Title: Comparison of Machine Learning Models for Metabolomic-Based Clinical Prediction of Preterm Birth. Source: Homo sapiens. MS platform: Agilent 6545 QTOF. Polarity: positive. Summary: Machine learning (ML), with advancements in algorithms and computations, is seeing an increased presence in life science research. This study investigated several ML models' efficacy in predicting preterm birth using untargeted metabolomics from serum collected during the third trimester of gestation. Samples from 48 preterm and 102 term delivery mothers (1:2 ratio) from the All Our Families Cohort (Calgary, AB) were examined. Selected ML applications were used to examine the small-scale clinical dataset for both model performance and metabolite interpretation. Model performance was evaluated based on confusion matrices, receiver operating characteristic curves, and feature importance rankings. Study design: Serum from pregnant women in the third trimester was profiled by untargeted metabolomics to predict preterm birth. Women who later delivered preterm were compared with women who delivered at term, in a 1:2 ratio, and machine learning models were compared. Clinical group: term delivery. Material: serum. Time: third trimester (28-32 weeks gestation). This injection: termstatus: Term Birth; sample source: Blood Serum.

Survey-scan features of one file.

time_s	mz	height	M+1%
98	98.060	1.8e3	-
98	383.025	1.6e3	-
98	392.107	1.2e3	-
98	176.051	7.5e2	-
98	183.084	5.0e2	-
99	138.052	1.8e3	-
99	330.188	5.0e2	-
100	172.133	5.8e2	-
100	230.158	5.9e2	-
100	204.123	6.5e2	-
101	186.056	7.1e2	-
101	251.136	1.3e3	-
101	88.075	5.9e2	-
102	203.053	1.4e3	-
102	152.069	1.2e3	-
102	113.030	5.1e2	-
103	150.052	2.6e3	-
103	191.972	7.3e2	-
103	102.001	5.6e2	-
103	116.070	2.9e3	-
103	247.105	8.9e2	-
103	178.010	5.0e2	-
103	225.122	4.9e2	-
103	136.112	1.3e3	-
104	153.066	2.8e3	-
104	198.989	5.1e2	-
104	214.077	4.6e2	-
104	165.062	7.7e2	-
105	246.206	1.0e3	-
105	146.118	7.4e2	-
105	189.011	1.6e3	-
105	323.064	5.0e2	-
105	175.060	1.5e3	-
105	162.036	1.0e3	-
106	193.997	1.0e3	-
106	237.035	9.6e2	-
106	166.047	6.5e2	-
106	289.089	1.6e3	-
106	284.110	8.3e2	-
107	109.023	6.7e2	-
107	303.036	5.3e2	-
107	190.045	5.0e2	-
107	198.149	1.6e3	-
107	133.051	1.2e3	-
107	155.068	2.2e3	-
107	131.002	1.9e3	-
108	155.051	1.0e3	-
108	124.991	1.2e3	-
108	314.121	6.9e2	-
108	170.025	4.6e2	-
109	150.022	5.9e2	-
109	179.079	9.3e2	-
110	169.058	1.8e3	-
110	201.073	9.1e2	-
110	95.026	8.2e2	-
110	147.052	5.6e2	-
110	90.948	9.7e2	-
110	254.161	5.0e2	-
111	344.133	7.3e2	-
111	189.052	5.1e2	-
111	66.004	2.2e3	-
112	151.096	1.0e3	-
112	255.084	9.5e2	-
113	174.149	9.8e2	-
113	217.098	9.5e2	-
113	259.078	8.7e2	-
113	196.131	4.7e2	-
113	143.067	2.3e3	-
114	187.058	8.7e2	-
114	116.016	8.0e2	-
114	157.047	4.7e2	-
115	275.109	1.4e3	-
115	213.052	5.2e2	-
115	293.147	2.0e3	-
115	210.074	1.6e3	-
116	196.095	2.0e3	-
116	124.544	5.1e2	-
116	171.020	2.3e3	-
116	236.037	6.2e2	-
117	223.105	2.1e3	-
117	269.185	1.2e3	-
117	100.076	1.1e3	-
117	269.112	6.2e2	-
117	217.154	3.1e3	10
118	189.124	5.3e2	-
118	147.003	1.5e3	-
118	141.072	1.4e3	-
118	277.059	7.1e2	-
118	139.033	1.9e3	-
118	90.091	1.2e3	-
118	181.058	6.0e2	-
119	113.523	1.5e3	-
119	75.010	9.5e2	-
120	289.089	2.0e3	-
120	246.206	8.0e2	-
120	214.143	4.6e2	-
120	204.123	7.3e2	-
120	183.063	1.0e3	-
121	234.133	1.1e3	-
121	182.079	1.8e3	-
122	273.094	9.7e2	-
122	239.078	6.6e2	-
123	418.192	6.6e2	-
123	120.081	5.0e2	-
123	88.075	4.7e2	-
124	253.118	1.7e3	-
125	239.175	7.1e2	-
125	159.065	4.6e2	-
126	144.048	2.3e3	-
126	321.141	6.1e2	-
126	87.020	5.7e2	-
127	170.154	6.0e2	-
127	118.046	6.3e2	-
128	316.136	1.1e3	-
128	127.073	1.1e3	-
129	189.043	1.7e3	-
129	122.097	9.5e2	-
129	281.091	4.9e2	-
130	187.094	2.9e3	-
130	166.048	5.3e2	-
131	191.079	3.0e3	-
131	163.034	5.1e2	-
131	242.100	5.0e2	-
131	289.125	4.6e2	-
132	101.060	8.3e2	-
132	132.053	5.5e2	-
132	227.052	6.1e2	-
133	270.094	8.3e2	-
133	124.076	8.2e2	-
133	124.028	1.4e3	-
133	99.044	8.2e2	-
133	247.049	1.1e3	-
133	186.074	5.6e2	-
133	160.076	5.4e2	-
134	155.001	1.0e3	-
134	172.076	7.7e2	-
134	162.091	2.1e3	-
134	240.084	6.6e2	-
135	320.095	9.3e2	-
135	98.518	8.9e2	-
135	267.134	1.2e3	-
135	139.036	7.8e2	-
135	157.047	1.5e3	-
137	228.066	5.0e2	-
138	168.045	7.3e2	-
138	204.123	5.9e2	-
138	97.968	5.1e2	-
138	247.129	4.8e2	-
139	216.196	6.5e2	-
140	213.073	2.8e3	10
141	237.113	5.5e2	-
142	149.021	5.4e2	-
142	155.068	5.4e2	-
143	72.937	1.1e3	-
143	182.985	9.6e2	-
143	164.920	6.6e2	-
144	160.097	5.1e2	-
144	164.032	8.4e2	-
144	247.105	6.3e2	-
144	228.969	5.2e2	-
145	68.993	1.8e3	-
145	229.104	8.1e2	-
146	130.086	2.2e3	-
146	367.149	5.0e2	-
146	111.091	1.4e3	-
146	164.068	4.8e2	-
147	195.082	2.9e3	-
147	210.095	5.2e2	-
147	234.133	1.7e3	-
147	163.034	1.6e3	-
147	202.144	1.3e3	-
147	152.069	1.1e3	-
147	334.173	5.0e2	-
148	192.065	8.7e2	-
148	94.065	5.0e2	-
148	136.075	1.1e3	-
148	217.098	5.6e2	-
149	201.073	1.7e3	-
149	168.063	9.0e2	-
149	215.052	5.3e2	-
149	227.186	1.4e3	-
151	275.109	8.0e2	-
151	182.079	4.9e2	-
151	224.127	4.6e2	-
151	226.105	8.3e2	-
151	167.068	5.5e2	-
152	172.096	1.3e3	-
152	104.057	3.2e3	-
152	243.083	1.3e3	-
152	93.070	1.1e3	-
152	250.038	7.6e2	-
152	95.049	1.6e3	-
152	118.065	7.7e2	-
153	91.054	2.2e3	-
153	283.165	1.2e3	-
153	119.072	7.5e2	-
153	280.091	1.5e3	-
153	105.070	9.9e2	-
153	296.080	8.9e2	-
153	225.123	7.3e2	-
